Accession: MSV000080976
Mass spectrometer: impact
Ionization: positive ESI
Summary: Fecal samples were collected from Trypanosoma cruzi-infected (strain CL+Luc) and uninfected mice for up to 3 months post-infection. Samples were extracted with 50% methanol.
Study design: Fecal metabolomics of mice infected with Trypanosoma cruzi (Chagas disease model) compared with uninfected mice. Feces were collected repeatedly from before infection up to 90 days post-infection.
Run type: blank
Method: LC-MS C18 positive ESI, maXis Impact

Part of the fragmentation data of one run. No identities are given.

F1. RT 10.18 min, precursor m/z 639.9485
strong (>30%): 117.096 157.127 175.137 380.248 390.853 438.287 447.303 467.316 496.335 525.348 525.858 533.345 563.385 591.395 636.943 637.442 637.681 638.429

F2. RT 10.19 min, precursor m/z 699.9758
strong (>30%): 698.454 699.968
medium (5-30%): 117.095 157.114 158.968 175.137 226.953 389.248 409.269 438.292 446.288 447.293 467.313 489.322 496.328 496.827 525.348 612.412

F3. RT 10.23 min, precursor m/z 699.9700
strong (>30%): 117.094 175.137 554.375 698.453 699.972
medium (5-30%): 87.049 99.084 226.954 380.253 389.254 409.271 438.290 467.313 496.331 525.355 525.854 547.366 612.413

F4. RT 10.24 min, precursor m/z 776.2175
strong (>30%): 117.095 157.125 175.136 186.127 233.178 380.248 389.253 409.271 438.293 447.293 467.310 496.332 505.337 525.352 563.377 621.418 679.459 737.496

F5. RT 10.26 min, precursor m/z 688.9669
strong (>30%): 688.966
medium (5-30%): 117.096 157.125 175.137 233.178 351.728 367.226 380.246 389.247 438.288 467.308 496.331 505.338 554.374 569.372 583.397 599.386 621.422

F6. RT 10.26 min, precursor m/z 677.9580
strong (>30%): 677.961
medium (5-30%): 99.085 117.096 157.127 175.137 409.269 438.284 447.292 460.305 467.313 467.814 489.325 496.329 505.329 612.421 675.450 675.947 676.457

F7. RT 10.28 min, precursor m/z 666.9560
strong (>30%): 666.955
medium (5-30%): 87.048 117.097 226.954 395.256 409.270 431.277 438.298 467.311 468.304 496.335 525.354 554.375 583.390 584.393 663.453 663.700 663.951

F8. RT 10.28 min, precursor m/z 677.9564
strong (>30%): 677.958
medium (5-30%): 117.095 233.180 380.255 389.249 409.268 438.289 467.310 496.331 496.829 505.335 525.352 554.372 583.396 606.398 641.445 675.447 675.954

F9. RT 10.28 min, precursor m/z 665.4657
strong (>30%): 662.458 662.703 662.953 663.202 663.453
medium (5-30%): 87.049 99.085 158.968 226.952 409.268 417.260 438.287 467.310 482.316 496.328 583.400 663.705 663.950

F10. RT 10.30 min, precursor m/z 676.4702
strong (>30%): 117.095 157.125 175.137 351.228 380.248 409.269 438.291 467.311 505.333 554.373 563.378 583.892 621.423 673.457 673.712 673.960 674.213 674.710

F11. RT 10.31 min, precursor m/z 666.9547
strong (>30%): 226.956 663.457 666.953
medium (5-30%): 87.048 99.083 117.095 175.136 186.129 381.239 431.280 453.299 467.305 468.304 489.316 496.328 497.324 540.858 663.705

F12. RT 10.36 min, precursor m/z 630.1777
strong (>30%): 226.955 630.178
medium (5-30%): 90.982 117.095 157.126 158.969 175.134 186.127 218.924 380.824 424.270 453.292 467.314 482.316 525.348 525.861 628.095 628.417

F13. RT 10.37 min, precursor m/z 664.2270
strong (>30%): 87.050 117.095 175.134 226.955 389.257 402.263 409.268 431.287 446.288 460.302 467.313 496.333 496.834 525.338 554.371 612.415 662.457 662.700

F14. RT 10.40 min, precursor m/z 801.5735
strong (>30%): 117.095 798.217 798.551 798.884
medium (5-30%): 157.126 175.137 380.248 496.329 505.337 525.352 554.373 621.418 737.498 783.539 783.879 784.207 795.542 799.224

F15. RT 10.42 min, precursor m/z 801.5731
strong (>30%): 438.291 447.292 525.353 783.543 783.874 798.214 798.553 798.890 799.225
medium (5-30%): 117.096 175.137 467.313 467.809 496.336 505.338 621.412 737.503 784.211

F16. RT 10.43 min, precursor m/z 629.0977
strong (>30%): 629.099
medium (5-30%): 90.978 158.966 218.926 226.954 233.180 299.066 380.250 382.832 409.259 438.826 450.817 487.320 621.410

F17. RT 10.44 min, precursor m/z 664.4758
strong (>30%): 117.094 158.967 226.954 467.308 525.354 554.371 583.396 662.456 662.701 662.952
medium (5-30%): 87.049 99.086 175.136 438.294 438.793 496.334 496.836 547.365

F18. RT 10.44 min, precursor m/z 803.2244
strong (>30%): 803.225
medium (5-30%): 117.095 175.137 380.249 409.272 438.289 447.292 467.311 496.333 505.337 525.350 554.372 679.456 737.506 783.547 783.874 784.214 795.543

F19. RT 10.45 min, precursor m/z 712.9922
strong (>30%): 117.094 709.484 709.740 709.985 710.238 710.483 710.732 710.983 711.230
medium (5-30%): 108.091 175.137 186.128 233.177 505.333 518.343 563.377 656.950 699.727

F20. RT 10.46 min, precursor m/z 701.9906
strong (>30%): 226.955 698.964 699.229 699.476 699.725 699.976 700.226
medium (5-30%): 87.050 117.093 157.127 175.137 409.771 525.356 554.880 679.465 688.716 698.455 700.471

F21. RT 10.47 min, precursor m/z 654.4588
strong (>30%): 651.449 651.697 651.948 652.195 652.449 652.696
medium (5-30%): 117.095 158.970 226.958 409.269 467.319 489.327 554.370 555.861 612.403 621.420 641.940 651.786

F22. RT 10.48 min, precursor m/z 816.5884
strong (>30%): 117.096 157.127 175.137 409.269 433.283 438.286 447.297 460.305 467.310 491.323 496.331 518.347 525.351 607.408 679.461 737.502 814.532 815.040

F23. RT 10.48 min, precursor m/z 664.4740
strong (>30%): 175.137 226.956 409.272 467.311 583.395 662.451 662.704 662.955
medium (5-30%): 87.048 115.080 117.097 389.254 438.788 447.298 525.349 526.351 554.375 555.363

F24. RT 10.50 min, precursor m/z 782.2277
strong (>30%): 108.091 117.095 157.127 175.138 186.128 380.252 409.271 438.293 447.297 467.310 496.330 505.337 525.357 554.378 563.382 621.419 679.463 737.500

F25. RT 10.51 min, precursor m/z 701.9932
strong (>30%): 226.954 698.968 699.228 699.476 699.723 699.975 700.229
medium (5-30%): 99.085 115.080 117.095 157.125 158.968 175.137 409.272 496.332 688.469 698.454 700.476

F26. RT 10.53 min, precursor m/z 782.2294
strong (>30%): 117.096 157.125 175.137 186.128 389.257 409.271 438.294 447.295 467.313 467.820 496.337 505.339 525.356 554.377 563.379 621.420 679.462 737.506

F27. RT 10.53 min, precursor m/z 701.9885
strong (>30%): 226.955 698.458 698.964 699.232 699.478 699.731 699.977
medium (5-30%): 99.086 117.097 158.967 175.138 409.273 438.298 555.362 679.464 699.927 700.227 700.473

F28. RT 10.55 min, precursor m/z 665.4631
strong (>30%): 87.048 117.096 158.969 226.956 233.178 409.272 438.295 496.333 504.328 584.391 584.893 621.418 662.453 662.704 662.959 663.122 663.206 663.452

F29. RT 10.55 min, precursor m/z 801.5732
strong (>30%): 117.095 157.108 175.137 186.127 389.252 409.271 438.292 447.296 467.311 496.332 505.334 525.355 554.374 563.376 583.399 621.417 737.508 795.549

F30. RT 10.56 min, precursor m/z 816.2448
strong (>30%): 115.079 117.096 157.126 175.138 233.179 389.253 402.261 409.272 438.289 447.297 489.326 496.333 518.341 525.356 554.373 665.453 781.533 814.539

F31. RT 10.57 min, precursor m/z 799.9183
strong (>30%): 117.095 175.137 233.179 380.249 389.251 409.271 438.291 447.296 467.311 467.814 496.336 525.353 554.374 583.394 583.897 679.461 737.501 795.544

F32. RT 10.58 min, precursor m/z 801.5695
strong (>30%): 117.095 175.136 380.248 389.253 409.268 438.292 447.293 467.312 467.812 496.332 505.335 525.355 554.375 563.376 621.416 679.458 737.503 795.541

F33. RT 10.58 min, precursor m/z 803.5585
strong (>30%): 803.556
medium (5-30%): 117.094 175.137 380.245 409.272 438.287 447.296 467.312 467.812 496.331 496.834 505.338 525.353 554.372 563.383 679.461 737.502 795.543

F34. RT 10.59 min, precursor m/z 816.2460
strong (>30%): 99.084 117.096 157.126 175.136 431.282 431.783 433.281 438.294 460.301 467.307 505.337 547.364 547.865 554.377 576.389 607.406 621.417 814.540

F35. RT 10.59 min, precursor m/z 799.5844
strong (>30%): 117.094 186.127 389.253 409.270 438.292 447.295 467.311 467.809 496.331 496.831 525.353 554.371 563.374 583.397 612.411 679.461 737.501 795.543

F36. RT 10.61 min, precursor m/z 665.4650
strong (>30%): 87.048 117.094 158.971 226.954 409.271 438.293 467.309 496.332 525.354 554.375 621.418 662.462 662.701 662.782 662.952 663.117 663.205 663.454

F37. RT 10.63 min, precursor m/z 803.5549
strong (>30%): 803.556
medium (5-30%): 117.095 175.135 389.250 409.270 438.290 438.793 447.296 467.311 467.813 496.333 525.353 525.853 554.372 583.394 679.463 737.501 795.541

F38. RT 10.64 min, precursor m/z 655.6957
strong (>30%): 655.695
medium (5-30%): 216.926 226.954 405.251 433.282 438.289 447.295 453.290 467.321 489.332 496.328 525.353 525.856 554.376 562.372 612.416 652.194 652.446

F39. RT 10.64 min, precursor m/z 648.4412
strong (>30%): 648.443
medium (5-30%): 117.093 158.970 175.136 226.953 313.199 371.246 438.290 447.298 496.331 525.350 583.897 621.423 644.941 645.190 645.433 646.429 646.924

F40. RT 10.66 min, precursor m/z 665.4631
strong (>30%): 158.969 226.956 409.268 438.296 467.312 468.302 496.334 526.349 554.371 612.410 621.408 641.434 662.455 662.694 662.952 663.108 663.203 663.442

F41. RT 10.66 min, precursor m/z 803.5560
strong (>30%): 803.557
medium (5-30%): 117.096 175.137 380.248 389.253 409.270 438.292 447.294 467.308 467.812 496.333 525.352 525.856 554.368 563.377 679.457 737.503 795.546

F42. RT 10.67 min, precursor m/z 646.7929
strong (>30%): 644.434 644.688 644.937 645.191
medium (5-30%): 117.095 157.109 158.966 186.126 380.249 389.255 409.270 438.290 447.298 467.306 505.330 525.359 612.918 621.426

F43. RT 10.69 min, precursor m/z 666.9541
strong (>30%): 666.952
medium (5-30%): 87.048 157.126 158.967 226.956 409.267 438.289 447.296 467.308 468.302 468.801 496.329 525.354 526.357 554.372 563.376 583.393 663.456

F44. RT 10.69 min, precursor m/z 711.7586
strong (>30%): 117.095 175.136 380.244 467.313 467.815 496.331 496.842 505.321 518.345 554.373 679.452 692.223 692.473 692.718 709.491 709.736 709.988 710.241

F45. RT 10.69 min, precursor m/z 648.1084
strong (>30%): 644.687 644.940 648.104
medium (5-30%): 87.048 117.096 175.135 233.179 380.247 389.256 496.333 505.338 525.349 583.393 644.435 645.193 645.443 645.682 646.432

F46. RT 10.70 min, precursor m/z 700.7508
strong (>30%): 226.954 438.289 525.350 554.369 698.451 698.967 699.227
medium (5-30%): 115.081 117.093 157.125 402.263 409.273 410.265 467.819 583.383 612.408 621.413 679.453

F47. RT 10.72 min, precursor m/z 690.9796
strong (>30%): 226.954 687.976 688.225 688.469 688.723 688.963 689.219 689.459
medium (5-30%): 117.095 157.125 186.130 216.926 389.264 424.773 438.287 496.328 583.396 583.894

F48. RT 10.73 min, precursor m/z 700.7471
strong (>30%): 226.955 698.450 698.964 699.225
medium (5-30%): 108.089 117.094 175.136 313.204 402.266 409.271 447.292 467.310 482.311 496.325 525.352 525.853 569.379 612.425

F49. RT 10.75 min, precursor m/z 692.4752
strong (>30%): 226.954 692.467
medium (5-30%): 117.094 175.138 216.925 402.264 409.269 438.296 447.296 467.812 496.331 525.355 554.374 563.380 688.969 689.235 689.453 690.439

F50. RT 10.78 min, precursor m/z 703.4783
strong (>30%): 226.953 703.472
medium (5-30%): 117.094 157.127 158.968 175.137 233.175 409.273 438.286 438.786 447.295 467.314 489.329 583.393 612.404 679.454 699.977 700.485

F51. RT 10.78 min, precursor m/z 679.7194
strong (>30%): 677.210 677.406 677.455 677.707 677.957
medium (5-30%): 175.137 409.267 431.276 438.286 467.311 467.808 496.330 505.330 525.345 554.371 612.411 676.960 678.208

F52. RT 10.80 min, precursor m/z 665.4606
strong (>30%): 87.047 117.092 175.136 226.951 380.247 409.268 438.288 447.288 467.307 468.298 505.338 525.349 525.853 554.369 612.413 662.699 662.943 663.204

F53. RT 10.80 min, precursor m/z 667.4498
strong (>30%): 667.450
medium (5-30%): 117.094 157.106 158.967 175.134 226.954 380.245 389.254 438.291 447.292 467.310 468.305 496.329 505.333 525.347 554.374 583.393 612.410

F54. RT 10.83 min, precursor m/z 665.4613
strong (>30%): 87.049 117.093 158.968 175.137 226.955 389.252 409.266 438.287 467.311 496.328 525.348 583.403 621.414 662.443
medium (5-30%): 157.128 447.297 641.938 662.694

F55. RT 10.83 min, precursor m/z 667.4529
strong (>30%): 667.449
medium (5-30%): 87.048 117.095 158.968 175.136 226.954 380.249 409.268 438.291 467.311 496.328 497.319 505.334 525.353 525.848 526.338 583.905 621.413

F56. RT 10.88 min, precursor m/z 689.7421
strong (>30%): 117.095 447.291 496.334 496.830 525.348 554.376 687.972 688.223
medium (5-30%): 226.955 432.276 438.294 438.788 467.314 519.336 612.416 667.451 679.462 686.786

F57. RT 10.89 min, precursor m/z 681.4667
strong (>30%): 677.959 678.212 681.465
medium (5-30%): 117.094 157.124 175.138 409.270 438.291 467.316 496.328 525.348 554.372 583.392 666.699 677.721 678.410 678.468 679.453

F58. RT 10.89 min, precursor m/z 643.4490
strong (>30%): 640.409 640.917 641.417
medium (5-30%): 87.047 117.095 390.858 395.765 409.271 409.760 438.292 467.306 477.309 518.350 554.371 583.392 617.420 617.901 641.924

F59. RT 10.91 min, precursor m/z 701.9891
strong (>30%): 158.966 175.136 226.955 496.329 518.347 698.453 698.952 699.475 699.729
medium (5-30%): 87.049 117.095 186.128 409.269 447.295 467.309 554.379 699.236 699.975

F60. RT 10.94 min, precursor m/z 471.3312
strong (>30%): 471.331
medium (5-30%): 135.008
weak (<5%): 469.316

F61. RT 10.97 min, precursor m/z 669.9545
strong (>30%): 666.450 666.706 666.770 666.950 667.102 667.446 667.784 668.122
medium (5-30%): 87.046 158.968 203.132 226.956 496.837 505.332 554.375 655.950 666.198 667.199

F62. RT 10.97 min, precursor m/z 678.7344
strong (>30%): 117.097 175.137 409.269 438.289 460.301 460.807 467.309 496.331 496.828 497.329 525.350 554.377 583.395 675.955 676.119 676.455 676.962 677.211

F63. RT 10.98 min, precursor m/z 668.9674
strong (>30%): 666.205 666.454 666.703 666.772 666.958 667.107 667.448
medium (5-30%): 87.048 158.969 175.136 226.954 467.809 496.335 525.359 526.343 554.875 665.961 667.203

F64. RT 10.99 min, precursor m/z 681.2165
strong (>30%): 681.213
medium (5-30%): 87.049 99.085 117.093 389.252 467.312 468.299 496.332 525.352 555.363 583.399 583.894 677.398 677.469 677.708 677.968 678.413 679.453

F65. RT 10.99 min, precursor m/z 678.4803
strong (>30%): 117.094 409.267 438.291 439.285 467.312 489.825 496.333 525.350 554.378 583.904 675.453 676.454 676.789 676.962
medium (5-30%): 175.135 526.351 547.370 641.430

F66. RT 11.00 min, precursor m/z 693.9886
strong (>30%): 691.968 692.219 692.466
medium (5-30%): 158.966 216.925 226.953 389.253 438.292 467.306 496.330 496.830 554.871 583.385 612.920 641.431 690.455 691.465 691.715

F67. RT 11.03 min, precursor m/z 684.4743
strong (>30%): 680.966 681.214 681.466 681.716
medium (5-30%): 87.049 117.096 175.138 186.127 200.124 226.952 389.254 467.812 496.337 511.342 671.452 681.968 682.215 682.461

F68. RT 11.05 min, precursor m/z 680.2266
strong (>30%): 438.292 676.962 677.216 677.411 677.464 677.711 677.972 678.415
medium (5-30%): 87.048 99.084 117.095 439.287 467.310 505.333 525.349 533.343 554.372 584.380

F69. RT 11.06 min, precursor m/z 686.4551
strong (>30%): 87.048 686.455
medium (5-30%): 117.095 175.139 186.129 203.132 380.251 389.251 429.284 447.299 467.314 496.334 525.358 583.400 583.903 612.411 670.214 679.455

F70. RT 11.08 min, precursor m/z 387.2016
strong (>30%): 387.201
medium (5-30%): 80.952 341.197 342.197 385.263

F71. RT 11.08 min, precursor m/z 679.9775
strong (>30%): 87.047 117.095 467.312 583.396 676.964 677.216 677.414 677.718 677.964 678.418
medium (5-30%): 157.106 175.137 438.295 525.346 525.856 555.371 612.415 676.463

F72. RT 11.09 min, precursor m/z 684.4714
strong (>30%): 680.966 681.215 681.465 681.717
medium (5-30%): 81.035 87.049 117.098 175.136 203.131 226.954 233.178 261.168 621.421 670.460 679.464 681.967 682.213 682.471

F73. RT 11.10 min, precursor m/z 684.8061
strong (>30%): 681.211 681.466 681.717 681.969
medium (5-30%): 87.049 117.095 175.136 203.130 313.201 467.322 554.380 554.878 621.425 666.464 670.208 680.965 682.227 682.456

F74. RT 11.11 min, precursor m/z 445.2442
strong (>30%): 443.335 445.244
medium (5-30%): 90.980 158.968 341.199 399.237 400.242
